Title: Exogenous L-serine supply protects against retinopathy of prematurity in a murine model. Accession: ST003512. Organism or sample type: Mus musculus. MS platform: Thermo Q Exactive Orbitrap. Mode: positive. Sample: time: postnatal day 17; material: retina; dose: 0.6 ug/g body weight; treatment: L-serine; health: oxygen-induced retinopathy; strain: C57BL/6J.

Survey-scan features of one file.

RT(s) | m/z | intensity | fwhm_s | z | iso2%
597 | 810.129 | 2.3e4 | 8 | - | -
599 | 182.126 | 2.2e5 | 11 | 1 | -
599 | 136.104 | 1.1e5 | 8 | - | -
599 | 226.044 | 1.0e5 | 11 | - | -
599 | 344.089 | 9.4e4 | 10 | - | -
599 | 165.093 | 6.7e4 | 9 | - | -
599 | 181.033 | 5.7e4 | 9 | - | -
599 | 175.057 | 5.3e4 | 8 | - | -
599 | 102.128 | 4.4e4 | 77 | - | -
599 | 192.156 | 3.5e4 | 12 | - | -
599 | 91.070 | 3.2e4 | 11 | - | -
599 | 119.073 | 3.1e4 | 11 | - | -
599 | 123.092 | 2.5e4 | 49 | - | -
600 | 136.047 | 8.4e4 | 11 | - | -
600 | 271.091 | 6.6e4 | 8 | - | -
600 | 247.108 | 3.3e4 | 14 | - | -
600 | 135.068 | 2.4e4 | 10 | - | -
600 | 174.112 | 2.3e4 | 20 | - | -
601 | 162.076 | 9.9e4 | 15 | - | -
601 | 160.096 | 9.9e4 | 12 | - | -
601 | 145.014 | 4.3e4 | 12 | - | -
601 | 219.995 | 3.5e4 | 10 | - | -
601 | 186.087 | 2.5e4 | 12 | - | -
601 | 177.087 | 2.4e4 | 15 | - | -
601 | 192.086 | 2.3e4 | 11 | - | -
601 | 166.097 | 2.2e4 | 70 | - | -
602 | 244.128 | 1.7e5 | 12 | 1 | -
602 | 229.117 | 1.4e5 | 20 | 1 | -
602 | 242.062 | 9.6e4 | 7 | - | -
602 | 105.954 | 7.1e4 | 95 | - | -
602 | 275.134 | 5.2e4 | 9 | - | -
602 | 204.097 | 4.6e4 | 10 | - | -
602 | 184.060 | 3.0e4 | 7 | - | -
602 | 145.979 | 2.9e4 | 56 | - | -
602 | 306.060 | 2.5e4 | 7 | - | -
602 | 221.886 | 2.3e4 | 18 | - | -
602 | 261.118 | 2.3e4 | 10 | - | -
604 | 130.059 | 2.1e5 | 7 | - | -
604 | 220.081 | 2.0e5 | 7 | - | -
604 | 103.955 | 1.3e5 | 32 | - | -
604 | 242.006 | 8.4e4 | 9 | - | -
604 | 379.116 | 7.8e4 | 7 | - | -
604 | 257.980 | 3.6e4 | 8 | - | -
604 | 258.036 | 2.7e4 | 5 | - | -
604 | 188.066 | 2.3e4 | 10 | - | -
604 | 206.101 | 2.3e4 | 9 | - | -
604 | 207.060 | 2.3e4 | 8 | - | -
604 | 324.844 | 2.2e4 | 10 | - | -
605 | 203.102 | 1.6e5 | 12 | - | -
605 | 284.079 | 1.3e5 | 16 | 1 | -
605 | 310.112 | 1.3e5 | 10 | - | -
605 | 192.049 | 1.2e5 | 8 | - | -
605 | 235.998 | 6.5e4 | 8 | - | -
605 | 129.018 | 5.4e4 | 8 | - | -
605 | 147.076 | 5.4e4 | 34 | - | -
605 | 182.124 | 4.4e4 | 10 | - | -
605 | 279.052 | 3.9e4 | 9 | - | -
605 | 187.071 | 3.0e4 | 9 | - | -
605 | 400.131 | 2.9e4 | 11 | - | -
605 | 231.097 | 2.5e4 | 9 | - | -
605 | 174.019 | 2.4e4 | 9 | - | -
606 | 332.094 | 2.4e5 | 8 | 1 | -
606 | 95.013 | 2.3e5 | 8 | - | -
606 | 102.055 | 2.1e5 | 31 | - | -
606 | 144.065 | 1.5e5 | 8 | - | -
606 | 199.020 | 1.1e5 | 9 | - | -
606 | 176.091 | 9.5e4 | 9 | - | -
606 | 326.095 | 8.9e4 | 7 | - | -
606 | 141.018 | 8.8e4 | 8 | - | -
606 | 131.083 | 8.4e4 | 10 | - | -
606 | 292.101 | 8.3e4 | 9 | - | -
606 | 304.113 | 8.3e4 | 7 | - | -
606 | 261.041 | 8.2e4 | 7 | - | -
606 | 319.044 | 6.6e4 | 8 | - | -
606 | 276.998 | 5.0e4 | 9 | - | -
606 | 112.076 | 4.4e4 | 12 | - | -
606 | 287.035 | 3.8e4 | 7 | - | -
606 | 132.964 | 3.5e4 | 70 | - | -
606 | 208.063 | 3.3e4 | 9 | - | -
606 | 301.034 | 2.8e4 | 8 | - | -
606 | 194.065 | 2.7e4 | 5 | - | -
606 | 192.887 | 2.7e4 | 19 | - | -
606 | 85.078 | 2.7e4 | 8 | - | -
606 | 473.175 | 2.6e4 | 6 | - | -
606 | 297.147 | 2.3e4 | 15 | - | -
606 | 335.018 | 2.2e4 | 8 | - | -
608 | 144.950 | 4.2e4 | 71 | - | -
608 | 168.065 | 2.6e4 | 21 | - | -
608 | 214.994 | 2.2e4 | 7 | - | -
609 | 130.112 | 2.3e5 | 14 | 1 | -
609 | 156.076 | 1.0e5 | 20 | - | -
609 | 84.067 | 9.3e4 | 12 | - | -
609 | 330.057 | 8.9e4 | 8 | - | -
609 | 218.138 | 7.9e4 | 15 | - | -
609 | 84.095 | 7.7e4 | 14 | - | -
609 | 218.113 | 5.4e4 | 13 | - | -
609 | 221.002 | 4.3e4 | 12 | - | -
609 | 82.066 | 3.3e4 | 16 | - | -
609 | 89.035 | 3.0e4 | 24 | - | -
610 | 227.113 | 2.7e4 | 24 | - | -
612 | 178.107 | 2.1e5 | 10 | 1 | -
612 | 104.089 | 7.6e4 | 9 | - | -
612 | 229.154 | 6.0e4 | 32 | - | -
612 | 298.113 | 3.8e4 | 9 | - | -
612 | 270.118 | 3.3e4 | 23 | - | -
612 | 166.072 | 3.0e4 | 15 | - | -
612 | 152.070 | 2.9e4 | 13 | - | -
612 | 97.028 | 2.2e4 | 12 | - | -
613 | 143.081 | 4.7e4 | 13 | - | -
613 | 235.091 | 3.5e4 | 13 | - | -
614 | 468.093 | 1.7e5 | 8 | 1 | -
614 | 349.066 | 1.7e5 | 7 | - | -
614 | 695.131 | 1.2e5 | 8 | 1 | -
614 | 450.083 | 8.9e4 | 8 | - | -
614 | 121.032 | 7.4e4 | 9 | - | -
614 | 386.025 | 6.2e4 | 24 | - | -
614 | 83.061 | 4.4e4 | 57 | - | -
614 | 755.097 | 3.7e4 | 7 | - | -
614 | 717.112 | 3.5e4 | 8 | - | -
614 | 120.065 | 3.1e4 | 25 | - | -
614 | 515.130 | 2.5e4 | 7 | - | -
616 | 371.112 | 1.0e5 | 15 | - | -
616 | 174.033 | 7.4e4 | 26 | - | -
616 | 134.045 | 4.4e4 | 7 | - | -
616 | 233.076 | 3.7e4 | 8 | - | -
616 | 255.058 | 3.7e4 | 9 | - | -
616 | 226.037 | 3.4e4 | 14 | - | -
617 | 203.048 | 1.2e5 | 8 | - | -
617 | 262.102 | 6.5e4 | 11 | - | -
617 | 187.107 | 5.8e4 | 12 | - | -
620 | 172.060 | 2.2e5 | 7 | 1 | -
620 | 271.035 | 1.3e5 | 8 | - | -
620 | 203.052 | 9.0e4 | 10 | - | -
620 | 230.113 | 8.1e4 | 14 | - | -
620 | 228.026 | 7.9e4 | 7 | - | -
620 | 229.049 | 6.9e4 | 18 | - | -
620 | 123.964 | 6.0e4 | 64 | - | -
620 | 235.128 | 5.5e4 | 7 | - | -
620 | 287.009 | 5.0e4 | 8 | - | -
620 | 448.028 | 4.6e4 | 27 | - | -
620 | 202.070 | 4.0e4 | 8 | - | -
620 | 392.033 | 3.0e4 | 23 | - | -
621 | 100.022 | 2.0e5 | 12 | - | -
621 | 156.076 | 1.2e5 | 12 | - | -
621 | 110.071 | 7.3e4 | 36 | - | -
621 | 265.084 | 6.8e4 | 10 | - | -
621 | 243.094 | 4.4e4 | 11 | - | -
623 | 196.039 | 2.4e5 | 12 | - | -
623 | 120.011 | 1.9e5 | 70 | - | -
623 | 214.014 | 1.3e5 | 10 | - | -
623 | 150.034 | 8.8e4 | 18 | - | -
623 | 73.077 | 6.6e4 | 7 | - | -
623 | 126.055 | 5.9e4 | 14 | - | -
623 | 98.072 | 4.2e4 | 6 | - | -
623 | 88.051 | 3.0e4 | 32 | - | -
623 | 199.008 | 2.9e4 | 43 | - | -
623 | 101.071 | 2.5e4 | 22 | - | -
623 | 84.056 | 2.5e4 | 18 | - | -
623 | 218.021 | 2.3e4 | 7 | - | -
624 | 204.086 | 2.3e5 | 12 | 1 | -
624 | 186.075 | 9.1e4 | 12 | - | -
624 | 275.159 | 5.4e4 | 11 | - | -
624 | 208.063 | 3.6e4 | 10 | - | -
624 | 261.118 | 2.3e4 | 14 | - | -
624 | 274.102 | 2.3e4 | 15 | - | -
625 | 219.133 | 2.2e5 | 11 | 1 | -
625 | 290.134 | 1.9e5 | 8 | 1 | -
625 | 213.122 | 7.0e4 | 17 | 1 | -
625 | 119.035 | 3.6e4 | 23 | - | -
625 | 409.991 | 2.3e4 | 14 | - | -
627 | 88.022 | 4.8e4 | 19 | - | -
627 | 294.118 | 3.9e4 | 11 | - | -
628 | 121.966 | 1.4e5 | 47 | - | -
628 | 156.076 | 1.4e5 | 16 | - | -
628 | 219.047 | 7.5e4 | 9 | - | -
628 | 348.189 | 5.5e4 | 14 | - | -
628 | 147.047 | 4.9e4 | 11 | - | -
628 | 220.081 | 4.7e4 | 11 | - | -
628 | 112.087 | 2.3e4 | 17 | - | -
629 | 164.073 | 3.7e4 | 10 | - | -
629 | 194.044 | 2.4e4 | 20 | - | -
631 | 207.060 | 3.0e4 | 19 | - | -
632 | 140.037 | 1.1e5 | 10 | - | -
632 | 221.112 | 7.7e4 | 19 | - | -
632 | 251.069 | 5.4e4 | 8 | - | -
632 | 90.092 | 4.9e4 | 108 | - | -
632 | 178.070 | 3.7e4 | 20 | - | -
632 | 190.050 | 2.5e4 | 8 | - | -
632 | 545.099 | 2.5e4 | 6 | - | -
632 | 233.149 | 2.3e4 | 12 | - | -
633 | 98.024 | 1.6e5 | 7 | - | -
633 | 144.065 | 1.5e5 | 23 | - | -
633 | 373.084 | 8.9e4 | 7 | - | -
633 | 162.076 | 7.8e4 | 14 | - | -
633 | 389.049 | 5.9e4 | 7 | - | -
633 | 111.055 | 3.5e4 | 10 | - | -
633 | 172.096 | 3.2e4 | 40 | - | -
633 | 177.052 | 3.1e4 | 7 | - | -
633 | 132.095 | 2.7e4 | 42 | - | -
633 | 138.058 | 2.6e4 | 8 | - | -
633 | 504.023 | 2.6e4 | 28 | - | -
633 | 255.028 | 2.6e4 | 11 | - | -
635 | 70.029 | 2.3e5 | 7 | - | -
635 | 134.081 | 1.6e5 | 12 | - | -
635 | 248.112 | 1.1e5 | 8 | - | -
635 | 276.013 | 9.7e4 | 8 | - | -
635 | 126.091 | 9.0e4 | 12 | - | -
635 | 254.032 | 7.2e4 | 8 | - | -
635 | 134.072 | 6.5e4 | 7 | - | -
635 | 176.127 | 5.7e4 | 12 | - | -
635 | 198.087 | 5.3e4 | 7 | - | -
635 | 158.080 | 5.1e4 | 7 | - | -
635 | 564.097 | 3.5e4 | 7 | - | -
635 | 88.055 | 2.9e4 | 7 | - | -
635 | 411.031 | 2.7e4 | 8 | - | -
635 | 196.096 | 2.5e4 | 10 | - | -
636 | 220.018 | 9.0e4 | 11 | - | -
636 | 277.088 | 3.8e4 | 10 | - | -
636 | 235.992 | 3.2e4 | 10 | - | -
636 | 270.063 | 2.9e4 | 16 | - | -
636 | 211.104 | 2.8e4 | 11 | - | -
637 | 288.074 | 5.9e4 | 9 | - | -
637 | 203.138 | 5.0e4 | 12 | - | -
637 | 252.072 | 4.5e4 | 11 | - | -
639 | 133.060 | 7.9e4 | 8 | - | -
640 | 148.096 | 2.4e5 | 16 | 1 | -
641 | 166.086 | 9.6e4 | 13 | - | -
641 | 233.112 | 6.6e4 | 14 | - | -
641 | 262.102 | 5.3e4 | 12 | - | -
641 | 652.051 | 2.6e4 | 19 | - | -
641 | 78.356 | 2.4e4 | 14 | - | -
643 | 70.076 | 1.5e5 | 4 | - | -
643 | 609.091 | 1.1e5 | 14 | 1 | -
643 | 405.008 | 6.2e4 | 13 | - | -
643 | 184.027 | 5.6e4 | 7 | - | -
643 | 75.100 | 4.3e4 | 52 | - | -
643 | 125.090 | 3.8e4 | 35 | - | -
643 | 625.114 | 3.8e4 | 12 | - | -
643 | 284.171 | 2.8e4 | 12 | - | -
643 | 88.458 | 2.8e4 | 7 | - | -
643 | 109.076 | 2.7e4 | 16 | - | -
644 | 630.069 | 1.0e5 | 14 | 1 | -
644 | 74.073 | 5.4e4 | 7 | - | -
644 | 84.673 | 4.4e4 | 14 | - | -
644 | 422.034 | 3.8e4 | 12 | - | -
644 | 106.086 | 3.8e4 | 17 | - | -
644 | 100.645 | 3.8e4 | 13 | - | -
644 | 157.259 | 3.6e4 | 12 | - | -
644 | 116.096 | 3.5e4 | 16 | - | -
644 | 75.088 | 3.1e4 | 12 | - | -
644 | 69.892 | 2.8e4 | 8 | - | -
644 | 78.326 | 2.6e4 | 15 | - | -
644 | 187.153 | 2.5e4 | 15 | - | -
644 | 116.107 | 2.4e4 | 7 | - | -
644 | 69.867 | 2.2e4 | 15 | - | -
645 | 98.060 | 9.1e4 | 13 | - | -
645 | 135.048 | 6.4e4 | 8 | - | -
645 | 96.045 | 6.1e4 | 14 | - | -
645 | 115.727 | 4.9e4 | 13 | - | -
645 | 462.153 | 3.5e4 | 12 | - | -
645 | 168.065 | 3.0e4 | 14 | - | -
647 | 219.018 | 2.3e5 | 15 | 1 | 50
647 | 723.151 | 1.9e5 | 9 | 1 | -
647 | 121.087 | 1.2e5 | 12 | - | -
647 | 283.131 | 8.7e4 | 16 | - | -
647 | 80.050 | 8.5e4 | 16 | - | -
647 | 194.047 | 6.3e4 | 10 | - | -
647 | 84.673 | 4.8e4 | 11 | - | -
647 | 192.122 | 4.7e4 | 9 | - | -
647 | 78.358 | 4.3e4 | 13 | - | -
647 | 133.996 | 3.7e4 | 13 | - | -
647 | 205.002 | 3.4e4 | 10 | - | -
647 | 115.538 | 2.9e4 | 15 | - | -
647 | 103.076 | 2.9e4 | 43 | - | -
647 | 157.260 | 2.6e4 | 13 | - | -
647 | 629.044 | 2.6e4 | 16 | - | -
647 | 100.646 | 2.5e4 | 15 | - | -
647 | 225.032 | 2.4e4 | 13 | - | -
647 | 123.091 | 2.4e4 | 11 | - | -
648 | 186.075 | 2.2e5 | 13 | - | -
648 | 79.042 | 8.4e4 | 10 | - | -
648 | 68.050 | 7.4e4 | 12 | - | -
648 | 115.725 | 6.0e4 | 13 | - | -
648 | 84.674 | 5.7e4 | 9 | - | -
648 | 78.357 | 5.7e4 | 9 | - | -
648 | 116.417 | 5.1e4 | 9 | - | -
648 | 231.133 | 4.9e4 | 12 | - | -
648 | 126.055 | 4.8e4 | 15 | - | -
648 | 426.990 | 4.5e4 | 16 | - | -
648 | 276.143 | 4.4e4 | 12 | - | -
648 | 88.458 | 4.2e4 | 16 | - | -
648 | 683.986 | 3.2e4 | 9 | - | -
648 | 574.735 | 3.2e4 | 8 | - | -
648 | 226.454 | 2.6e4 | 12 | - | -
648 | 279.573 | 2.6e4 | 12 | - | -
648 | 353.834 | 2.5e4 | 16 | - | -
648 | 67.311 | 2.4e4 | 13 | - | -
648 | 105.954 | 2.4e4 | 20 | - | -
649 | 122.109 | 1.3e5 | 14 | - | -
649 | 124.088 | 6.4e4 | 12 | - | -
649 | 116.415 | 4.5e4 | 15 | - | -
649 | 115.537 | 3.8e4 | 12 | - | -
649 | 119.078 | 3.6e4 | 15 | - | -
649 | 905.828 | 2.7e4 | 11 | - | -
649 | 827.612 | 2.7e4 | 9 | - | -
651 | 70.076 | 2.2e5 | 9 | - | -
651 | 170.011 | 5.0e4 | 9 | - | -
651 | 119.085 | 3.8e4 | 32 | - | -
651 | 78.358 | 2.8e4 | 16 | - | -
652 | 111.044 | 2.3e4 | 19 | - | -
653 | 282.027 | 1.5e5 | 13 | - | -
653 | 300.037 | 1.1e5 | 15 | - | -
653 | 103.956 | 8.6e4 | 26 | - | -
653 | 228.231 | 2.9e4 | 33 | - | -
653 | 157.133 | 2.6e4 | 16 | - | -
653 | 317.064 | 2.3e4 | 7 | - | -
655 | 205.067 | 1.5e5 | 11 | - | -
655 | 121.966 | 1.1e5 | 26 | - | -
655 | 330.072 | 7.8e4 | 11 | - | -
655 | 184.020 | 4.3e4 | 11 | - | -
655 | 322.019 | 4.2e4 | 7 | - | -
655 | 340.030 | 3.6e4 | 7 | - | -
656 | 128.070 | 5.5e4 | 16 | - | -
656 | 138.021 | 2.7e4 | 6 | - | -
656 | 177.087 | 2.3e4 | 27 | - | -
656 | 169.072 | 2.3e4 | 24 | - | -
657 | 100.076 | 2.5e5 | 13 | 1 | -
657 | 147.022 | 3.9e4 | 18 | - | -
657 | 233.058 | 2.9e4 | 16 | - | -
657 | 346.046 | 2.8e4 | 14 | - | -
657 | 174.159 | 2.3e4 | 74 | - | -
657 | 128.107 | 2.2e4 | 22 | - | -
659 | 149.026 | 2.1e5 | 11 | - | -
659 | 172.066 | 1.3e5 | 12 | - | -
659 | 258.107 | 5.3e4 | 12 | - | -
659 | 75.027 | 2.6e4 | 11 | - | -
660 | 542.066 | 2.5e5 | 12 | 1 | -
660 | 524.056 | 1.1e5 | 12 | 1 | -
660 | 86.060 | 8.3e4 | 16 | - | -
660 | 686.096 | 7.6e4 | 15 | - | -
660 | 231.144 | 6.5e4 | 11 | - | -
660 | 179.048 | 4.9e4 | 14 | - | -
660 | 247.128 | 4.5e4 | 11 | - | -
660 | 355.073 | 4.4e4 | 22 | - | -
660 | 724.080 | 4.3e4 | 13 | - | -
660 | 204.097 | 4.1e4 | 11 | - | -
660 | 246.144 | 4.0e4 | 9 | - | -
660 | 109.076 | 3.0e4 | 29 | - | -
660 | 136.075 | 2.3e4 | 22 | - | -
662 | 428.035 | 1.7e5 | 12 | 1 | -
662 | 346.123 | 5.4e4 | 14 | - | -
662 | 232.082 | 2.3e4 | 13 | - | -
663 | 84.081 | 1.1e5 | 15 | - | -
663 | 188.037 | 4.5e4 | 49 | - | -
663 | 162.112 | 4.4e4 | 15 | - | -
664 | 112.076 | 2.4e5 | 12 | 1 | -
664 | 143.050 | 8.6e4 | 9 | - | -
664 | 384.149 | 6.3e4 | 11 | - | -
664 | 190.118 | 5.7e4 | 12 | - | -
664 | 422.104 | 5.2e4 | 11 | - | -
664 | 222.096 | 4.3e4 | 11 | - | -
664 | 158.080 | 3.3e4 | 12 | - | -
664 | 988.147 | 2.9e4 | 12 | - | -
664 | 291.070 | 2.8e4 | 23 | - | -
664 | 172.096 | 2.6e4 | 21 | - | -
664 | 315.079 | 2.5e4 | 11 | - | -
664 | 335.062 | 2.5e4 | 13 | - | -
664 | 366.138 | 2.4e4 | 11 | - | -
666 | 406.131 | 1.1e5 | 11 | 1 | -
666 | 129.102 | 5.9e4 | 12 | - | -
666 | 213.097 | 5.6e4 | 11 | - | -
666 | 429.206 | 4.3e4 | 10 | - | -
666 | 132.076 | 3.7e4 | 13 | - | -
666 | 223.080 | 3.2e4 | 13 | - | -
666 | 280.101 | 2.5e4 | 16 | - | -
667 | 97.029 | 2.6e5 | 13 | - | -
667 | 97.076 | 1.6e5 | 12 | - | -
667 | 197.988 | 8.1e4 | 23 | - | -
667 | 284.098 | 2.6e4 | 30 | - | -
668 | 228.097 | 1.5e5 | 12 | 1 | -
668 | 347.024 | 1.2e5 | 8 | - | -
668 | 144.078 | 8.1e4 | 9 | - | -
668 | 223.044 | 6.3e4 | 23 | - | -
668 | 123.964 | 4.7e4 | 32 | - | -
668 | 244.093 | 4.2e4 | 15 | - | -
668 | 279.046 | 4.0e4 | 14 | - | -
668 | 197.089 | 3.9e4 | 9 | - | -
668 | 132.964 | 3.0e4 | 24 | - | -
668 | 120.047 | 2.8e4 | 14 | - | -
668 | 250.987 | 2.5e4 | 24 | - | -
668 | 118.079 | 2.4e4 | 20 | - | -
668 | 199.043 | 2.4e4 | 5 | - | -
670 | 263.073 | 2.2e5 | 12 | 1 | -
670 | 97.992 | 1.2e5 | 80 | - | -
670 | 198.036 | 4.4e4 | 9 | - | -
670 | 229.049 | 3.6e4 | 8 | - | -
670 | 239.000 | 3.2e4 | 5 | - | -
670 | 199.008 | 2.4e4 | 24 | - | -
671 | 146.092 | 1.9e5 | 12 | - | -
671 | 143.112 | 1.3e5 | 10 | - | -
